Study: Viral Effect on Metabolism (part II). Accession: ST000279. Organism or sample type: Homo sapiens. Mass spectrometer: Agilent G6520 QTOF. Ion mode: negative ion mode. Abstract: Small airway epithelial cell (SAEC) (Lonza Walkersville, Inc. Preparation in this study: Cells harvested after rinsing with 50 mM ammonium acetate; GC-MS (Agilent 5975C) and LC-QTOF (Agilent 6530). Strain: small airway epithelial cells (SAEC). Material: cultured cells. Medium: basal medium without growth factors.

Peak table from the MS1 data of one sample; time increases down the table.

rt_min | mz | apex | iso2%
24.84 | 259.921 | 2.0e3 | -
24.84 | 260.919 | 1.8e3 | -
24.89 | 288.910 | 1.8e3 | -
24.91 | 176.931 | 2.9e3 | -
24.91 | 121.130 | 1.3e3 | -
24.91 | 198.953 | 1.2e3 | -
24.92 | 196.904 | 2.0e3 | -
24.92 | 334.143 | 1.1e3 | -
24.92 | 307.019 | 1.1e3 | -
24.94 | 196.995 | 1.9e3 | -
24.97 | 325.023 | 1.7e3 | -
24.97 | 288.914 | 1.7e3 | -
24.97 | 195.034 | 1.5e3 | -
24.97 | 116.998 | 1.4e3 | -
24.97 | 297.026 | 1.1e3 | -
25.01 | 288.910 | 2.0e3 | -
25.01 | 195.940 | 1.3e3 | -
25.02 | 196.908 | 1.8e3 | -
25.04 | 195.037 | 1.3e3 | -
25.04 | 254.957 | 1.1e3 | -
25.06 | 312.902 | 1.4e3 | -
25.09 | 254.906 | 1.7e3 | -
25.12 | 297.029 | 1.2e3 | -
25.14 | 475.845 | 1.3e3 | -
25.16 | 450.314 | 1.2e3 | -
25.17 | 198.958 | 1.4e3 | -
25.19 | 191.021 | 1.2e3 | -
25.19 | 374.853 | 1.2e3 | -
25.19 | 312.899 | 1.2e3 | -
25.21 | 196.992 | 1.9e3 | -
25.21 | 475.841 | 1.6e3 | -
25.22 | 116.999 | 1.4e3 | -
25.22 | 476.839 | 1.2e3 | -
25.24 | 380.903 | 1.4e3 | -
25.24 | 353.857 | 1.1e3 | -
25.26 | 263.038 | 1.9e3 | -
25.26 | 196.904 | 1.7e3 | -
25.31 | 390.964 | 1.4e3 | -
25.31 | 254.957 | 1.3e3 | -
25.31 | 227.201 | 1.2e3 | -
25.31 | 307.016 | 1.2e3 | -
25.34 | 325.021 | 1.9e3 | -
25.34 | 591.336 | 1.4e3 | -
25.36 | 271.079 | 1.7e3 | -
25.37 | 196.995 | 2.4e3 | -
25.41 | 354.855 | 1.2e3 | -
25.44 | 254.022 | 1.3e3 | -
25.44 | 270.935 | 1.1e3 | -
25.44 | 463.286 | 1.1e3 | -
25.47 | 390.255 | 2.0e3 | -
25.47 | 215.035 | 1.2e3 | -
25.51 | 198.955 | 1.3e3 | -
25.52 | 176.981 | 1.2e3 | -
25.56 | 288.911 | 1.9e3 | -
25.62 | 339.031 | 1.4e3 | -
25.64 | 275.106 | 1.6e3 | -
25.64 | 254.023 | 1.2e3 | -
25.66 | 271.076 | 1.6e3 | -
25.67 | 286.048 | 1.6e3 | -
25.69 | 254.958 | 1.3e3 | -
25.71 | 195.037 | 1.6e3 | -
25.71 | 116.999 | 1.2e3 | -
25.76 | 412.824 | 1.8e3 | -
25.76 | 297.025 | 1.3e3 | -
25.79 | 273.025 | 1.1e3 | -
25.81 | 312.900 | 1.4e3 | -
25.82 | 473.278 | 1.7e3 | -
25.84 | 94.981 | 1.3e3 | -
25.84 | 390.967 | 1.2e3 | -
25.86 | 364.889 | 1.4e3 | -
25.87 | 325.024 | 1.9e3 | -
25.87 | 196.903 | 1.8e3 | -
25.87 | 297.030 | 1.1e3 | -
25.89 | 207.200 | 1.2e3 | -
25.92 | 364.238 | 1.4e3 | -
25.94 | 339.032 | 1.4e3 | -
25.96 | 176.978 | 1.3e3 | -
25.97 | 390.961 | 1.1e3 | -
25.99 | 263.037 | 1.9e3 | -
25.99 | 435.285 | 1.7e3 | -
25.99 | 196.906 | 1.5e3 | -
26.01 | 196.995 | 2.0e3 | -
26.02 | 225.079 | 1.2e3 | -
26.04 | 98.952 | 1.9e3 | -
26.04 | 430.834 | 1.2e3 | -
26.06 | 370.868 | 2.9e3 | -
26.06 | 276.224 | 1.3e3 | -
26.07 | 294.890 | 2.5e3 | -
26.07 | 286.047 | 1.4e3 | -
26.07 | 984.000 | 1.2e3 | -
26.07 | 276.222 | 1.2e3 | -
26.09 | 354.855 | 1.2e3 | -
26.12 | 339.029 | 1.3e3 | -
26.14 | 234.923 | 3.9e3 | -
26.16 | 263.040 | 1.7e3 | -
26.16 | 132.996 | 1.6e3 | -
26.17 | 198.954 | 1.2e3 | -
26.17 | 297.031 | 1.1e3 | -
26.24 | 293.891 | 2.9e3 | -
26.27 | 352.857 | 3.4e3 | -
26.27 | 435.281 | 1.8e3 | -
26.31 | 448.986 | 1.2e3 | -
26.32 | 214.914 | 2.6e3 | -
26.32 | 254.906 | 1.8e3 | -
26.32 | 198.956 | 1.3e3 | -
26.36 | 311.902 | 1.5e3 | -
26.36 | 418.252 | 1.2e3 | -
26.37 | 192.903 | 2.7e3 | -
26.37 | 196.905 | 1.5e3 | -
26.42 | 263.043 | 1.5e3 | -
26.42 | 312.902 | 1.2e3 | -
26.44 | 195.032 | 1.5e3 | -
26.46 | 592.330 | 1.2e3 | -
26.49 | 312.987 | 3.7e3 | -
26.49 | 318.888 | 1.4e3 | -
26.49 | 180.995 | 1.2e3 | -
26.52 | 781.471 | 1.6e3 | -
26.54 | 609.350 | 2.4e3 | -
26.54 | 307.012 | 1.7e3 | -
26.54 | 390.966 | 1.2e3 | -
26.56 | 610.345 | 1.4e3 | -
26.59 | 783.441 | 1.4e3 | -
26.59 | 227.200 | 1.1e3 | -
26.62 | 249.025 | 3.2e3 | -
26.62 | 168.964 | 1.6e3 | -
26.62 | 420.261 | 1.2e3 | -
26.64 | 929.544 | 1.1e3 | -
26.67 | 345.013 | 2.4e3 | -
26.69 | 186.975 | 3.9e3 | -
26.69 | 137.937 | 2.2e3 | -
26.69 | 445.285 | 1.5e3 | -
26.69 | 272.031 | 1.4e3 | -
26.70 | 511.282 | 1.4e3 | -
26.70 | 352.859 | 1.3e3 | -
26.72 | 431.272 | 1.2e3 | -
26.72 | 664.351 | 1.1e3 | -
26.74 | 755.457 | 3.0e3 | -
26.74 | 501.269 | 1.2e3 | -
26.74 | 263.105 | 1.2e3 | -
26.75 | 287.222 | 2.1e3 | -
26.75 | 261.129 | 1.9e3 | -
26.75 | 490.302 | 1.8e3 | -
26.75 | 291.215 | 1.3e3 | -
26.77 | 347.212 | 2.6e3 | -
26.77 | 499.275 | 2.5e3 | -
26.77 | 566.315 | 1.8e3 | -
26.77 | 491.297 | 1.3e3 | -
26.79 | 423.276 | 2.8e3 | -
26.79 | 608.383 | 2.7e3 | -
26.79 | 445.288 | 2.1e3 | -
26.79 | 436.280 | 1.9e3 | -
26.79 | 625.392 | 1.8e3 | -
26.79 | 773.467 | 1.5e3 | -
26.79 | 611.346 | 1.4e3 | -
26.79 | 350.110 | 1.3e3 | -
26.79 | 507.311 | 1.2e3 | -
26.79 | 299.223 | 1.2e3 | -
26.79 | 533.267 | 1.1e3 | -
26.80 | 391.251 | 3.3e3 | -
26.80 | 448.269 | 3.1e3 | -
26.80 | 364.238 | 3.0e3 | -
26.80 | 617.369 | 1.7e3 | -
26.80 | 775.437 | 1.5e3 | -
26.80 | 334.148 | 1.4e3 | -
26.80 | 548.293 | 1.2e3 | -
26.82 | 286.049 | 2.4e3 | -
26.82 | 624.405 | 2.3e3 | -
26.82 | 406.248 | 1.8e3 | -
26.82 | 627.362 | 1.6e3 | -
26.82 | 637.357 | 1.4e3 | -
26.82 | 500.277 | 1.3e3 | -
26.82 | 375.180 | 1.2e3 | -
26.82 | 504.322 | 1.2e3 | -
26.82 | 623.346 | 1.1e3 | -
26.84 | 365.229 | 3.6e3 | -
26.84 | 420.261 | 1.8e3 | -
26.84 | 495.285 | 1.6e3 | -
26.84 | 438.964 | 1.5e3 | -
26.84 | 537.333 | 1.5e3 | -
26.84 | 601.353 | 1.4e3 | -
26.84 | 593.335 | 1.4e3 | -
26.84 | 375.186 | 1.3e3 | -
26.84 | 492.317 | 1.3e3 | -
26.84 | 316.262 | 1.2e3 | -
26.84 | 1119.694 | 1.2e3 | -
26.84 | 344.277 | 1.2e3 | -
26.84 | 574.311 | 1.2e3 | -
26.84 | 321.203 | 1.2e3 | -
26.85 | 583.343 | 3.9e3 | -
26.85 | 419.275 | 2.5e3 | -
26.85 | 650.414 | 1.4e3 | -
26.85 | 369.106 | 1.4e3 | -
26.85 | 429.264 | 1.4e3 | -
26.85 | 359.205 | 1.3e3 | -
26.85 | 699.419 | 1.2e3 | -
26.85 | 481.309 | 1.1e3 | -
26.87 | 487.284 | 2.9e3 | -
26.87 | 304.171 | 2.8e3 | -
26.87 | 301.236 | 2.3e3 | -
26.87 | 515.276 | 1.5e3 | -
26.87 | 571.241 | 1.4e3 | -
26.87 | 217.102 | 1.3e3 | -
26.87 | 647.363 | 1.2e3 | -
26.87 | 513.286 | 1.2e3 | -
26.89 | 475.302 | 3.0e3 | -
26.89 | 489.295 | 2.9e3 | -
26.89 | 565.323 | 2.8e3 | -
26.89 | 517.283 | 1.9e3 | -
26.89 | 491.290 | 1.4e3 | -
26.89 | 699.430 | 1.4e3 | -
26.89 | 470.257 | 1.4e3 | -
26.90 | 1120.025 | 2.7e3 | -
26.90 | 404.233 | 1.9e3 | -
26.90 | 232.179 | 1.8e3 | -
26.90 | 1119.916 | 1.7e3 | -
26.90 | 451.312 | 1.6e3 | -
26.90 | 663.347 | 1.6e3 | -
26.90 | 457.287 | 1.5e3 | -
26.90 | 515.285 | 1.5e3 | -
26.90 | 392.243 | 1.5e3 | -
26.90 | 1088.301 | 1.4e3 | -
26.90 | 1119.809 | 1.3e3 | -
26.92 | 477.330 | 2.5e3 | -
26.92 | 499.283 | 2.3e3 | -
26.92 | 625.398 | 1.8e3 | -
26.92 | 600.378 | 1.8e3 | -
26.92 | 564.344 | 1.5e3 | -
26.92 | 321.200 | 1.3e3 | -
26.92 | 539.313 | 1.2e3 | -
26.92 | 359.200 | 1.1e3 | -
26.94 | 432.265 | 3.2e3 | -
26.94 | 477.325 | 2.1e3 | -
26.94 | 635.364 | 2.1e3 | -
26.94 | 415.279 | 2.0e3 | -
26.94 | 436.283 | 1.9e3 | -
26.94 | 1120.360 | 1.9e3 | -
26.94 | 225.080 | 1.8e3 | -
26.94 | 584.334 | 1.7e3 | -
26.94 | 495.288 | 1.6e3 | -
26.94 | 492.328 | 1.5e3 | -
26.94 | 389.264 | 1.4e3 | -
26.94 | 307.017 | 1.2e3 | -
26.94 | 274.055 | 1.2e3 | -
26.94 | 272.033 | 1.1e3 | -
26.95 | 494.968 | 2.8e3 | -
26.95 | 417.270 | 2.4e3 | -
26.95 | 497.286 | 1.8e3 | -
26.95 | 538.327 | 1.7e3 | -
26.95 | 278.155 | 1.4e3 | -
26.97 | 430.974 | 2.8e3 | -
26.97 | 132.998 | 2.5e3 | -
26.97 | 192.070 | 2.4e3 | -
26.97 | 601.349 | 1.8e3 | -
26.97 | 478.315 | 1.5e3 | -
26.97 | 487.651 | 1.2e3 | -
26.99 | 480.971 | 2.8e3 | -
26.99 | 544.965 | 2.7e3 | -
26.99 | 644.959 | 2.7e3 | -
26.99 | 530.965 | 1.8e3 | -
26.99 | 199.171 | 1.6e3 | -
26.99 | 621.356 | 1.5e3 | -
26.99 | 502.346 | 1.4e3 | -
26.99 | 428.268 | 1.2e3 | -
27.00 | 414.253 | 3.2e3 | -
27.00 | 594.962 | 3.1e3 | -
27.00 | 138.939 | 1.7e3 | -
27.00 | 130.995 | 1.7e3 | -
27.00 | 446.278 | 1.6e3 | -
27.00 | 431.272 | 1.5e3 | -
27.00 | 756.458 | 1.5e3 | -
27.00 | 485.266 | 1.5e3 | -
27.00 | 451.306 | 1.3e3 | -
27.00 | 516.303 | 1.1e3 | -
27.02 | 249.976 | 2.7e3 | -
27.02 | 462.289 | 1.8e3 | -
27.02 | 439.115 | 1.5e3 | -
27.02 | 511.293 | 1.5e3 | -
27.02 | 603.347 | 1.4e3 | -
27.02 | 637.350 | 1.2e3 | -
27.04 | 592.332 | 2.7e3 | 37
27.04 | 460.308 | 2.2e3 | -
27.04 | 445.292 | 2.1e3 | -
27.04 | 437.268 | 1.5e3 | -
27.04 | 617.359 | 1.5e3 | -
27.04 | 650.418 | 1.4e3 | -
27.04 | 580.964 | 1.4e3 | -
27.04 | 694.951 | 1.4e3 | -
27.04 | 537.333 | 1.3e3 | -
27.04 | 665.336 | 1.3e3 | -
27.04 | 279.233 | 1.2e3 | -
27.04 | 168.966 | 1.2e3 | -
27.05 | 419.272 | 2.4e3 | -
27.05 | 517.289 | 1.8e3 | -
27.05 | 171.103 | 1.4e3 | -
27.05 | 134.975 | 1.2e3 | -
27.07 | 345.001 | 2.3e3 | -
27.07 | 311.169 | 1.9e3 | -
27.07 | 415.274 | 1.7e3 | -
27.07 | 563.355 | 1.6e3 | -
27.07 | 757.430 | 1.5e3 | -
27.07 | 234.926 | 1.5e3 | -
27.07 | 392.246 | 1.4e3 | -
27.07 | 257.927 | 1.2e3 | -
27.09 | 297.154 | 2.5e3 | -
27.09 | 430.250 | 1.5e3 | -
27.09 | 235.111 | 1.3e3 | -
27.09 | 636.363 | 1.3e3 | -
27.09 | 277.058 | 1.1e3 | -
27.10 | 500.658 | 2.3e3 | -
27.10 | 261.128 | 2.0e3 | -
27.10 | 325.185 | 1.9e3 | -
27.10 | 334.144 | 1.7e3 | -
27.10 | 446.270 | 1.7e3 | -
27.10 | 194.981 | 1.5e3 | -
27.10 | 649.348 | 1.2e3 | -
27.10 | 289.116 | 1.2e3 | -
27.10 | 623.361 | 1.1e3 | -
27.12 | 383.121 | 1.8e3 | -
27.12 | 517.282 | 1.5e3 | -
27.12 | 431.273 | 1.2e3 | -
27.14 | 271.079 | 2.9e3 | -
27.14 | 624.402 | 2.0e3 | -
27.14 | 117.000 | 1.7e3 | -
27.14 | 444.254 | 1.3e3 | -
27.14 | 469.252 | 1.2e3 | -
27.15 | 263.104 | 1.6e3 | -
27.15 | 515.287 | 1.4e3 | -
27.15 | 375.182 | 1.2e3 | -
27.17 | 470.255 | 1.8e3 | -
27.17 | 178.985 | 1.5e3 | -
27.17 | 456.254 | 1.1e3 | -
27.19 | 202.055 | 3.8e3 | -
27.19 | 489.288 | 2.5e3 | -
27.19 | 210.918 | 2.0e3 | -
27.19 | 462.283 | 1.5e3 | -
27.19 | 511.288 | 1.2e3 | -
27.19 | 471.269 | 1.2e3 | -
27.19 | 208.937 | 1.2e3 | -
27.20 | 195.036 | 1.6e3 | -
27.20 | 457.276 | 1.3e3 | -
27.20 | 268.156 | 1.2e3 | -
27.22 | 391.247 | 2.4e3 | -
27.22 | 436.278 | 1.3e3 | -
27.24 | 361.191 | 1.9e3 | -
27.24 | 637.361 | 1.4e3 | -
27.24 | 287.046 | 1.3e3 | -
27.24 | 350.110 | 1.3e3 | -
27.24 | 472.265 | 1.2e3 | -
27.24 | 483.268 | 1.2e3 | -
27.25 | 420.254 | 1.5e3 | -
27.25 | 563.354 | 1.3e3 | -
27.25 | 178.047 | 1.2e3 | -
27.27 | 495.279 | 1.2e3 | -
27.29 | 351.094 | 3.4e3 | -
27.29 | 236.176 | 1.1e3 | -
27.30 | 418.253 | 2.3e3 | -
27.30 | 369.103 | 2.0e3 | -
27.30 | 419.266 | 1.6e3 | -
27.32 | 345.002 | 2.5e3 | -
27.35 | 275.106 | 3.0e3 | -
27.35 | 487.280 | 2.5e3 | -
27.35 | 237.094 | 1.5e3 | -
27.37 | 255.023 | 1.8e3 | -
27.37 | 388.134 | 1.5e3 | -
27.37 | 276.053 | 1.1e3 | -
27.40 | 383.125 | 1.8e3 | -
27.40 | 420.249 | 1.2e3 | -
27.42 | 248.059 | 1.3e3 | -
27.45 | 311.168 | 2.9e3 | -
27.45 | 325.184 | 2.8e3 | -
27.45 | 269.248 | 2.6e3 | -
27.45 | 691.974 | 1.8e3 | -
27.45 | 137.029 | 1.3e3 | -
27.47 | 445.285 | 1.6e3 | -
27.47 | 462.278 | 1.4e3 | -
27.47 | 423.094 | 1.3e3 | -
27.47 | 215.036 | 1.2e3 | -
27.49 | 487.284 | 2.2e3 | -
27.49 | 195.035 | 1.8e3 | -
27.49 | 369.102 | 1.7e3 | -
27.50 | 291.102 | 2.9e3 | -
27.50 | 166.028 | 1.7e3 | -
27.50 | 352.092 | 1.3e3 | -
27.52 | 220.066 | 2.5e3 | -
27.52 | 470.260 | 1.2e3 | -
27.54 | 477.319 | 1.2e3 | -
27.57 | 310.903 | 1.6e3 | -
27.57 | 397.142 | 1.2e3 | -
27.59 | 501.665 | 1.5e3 | -
27.59 | 261.059 | 1.3e3 | -
27.59 | 415.266 | 1.2e3 | -
27.59 | 157.034 | 1.2e3 | -
27.62 | 318.149 | 1.7e3 | -
27.62 | 430.247 | 1.3e3 | -
27.62 | 234.923 | 1.2e3 | -
27.62 | 254.141 | 1.1e3 | -
27.65 | 365.109 | 2.8e3 | -
27.67 | 191.021 | 3.0e3 | -
27.67 | 419.256 | 1.3e3 | -
27.69 | 271.081 | 2.9e3 | -
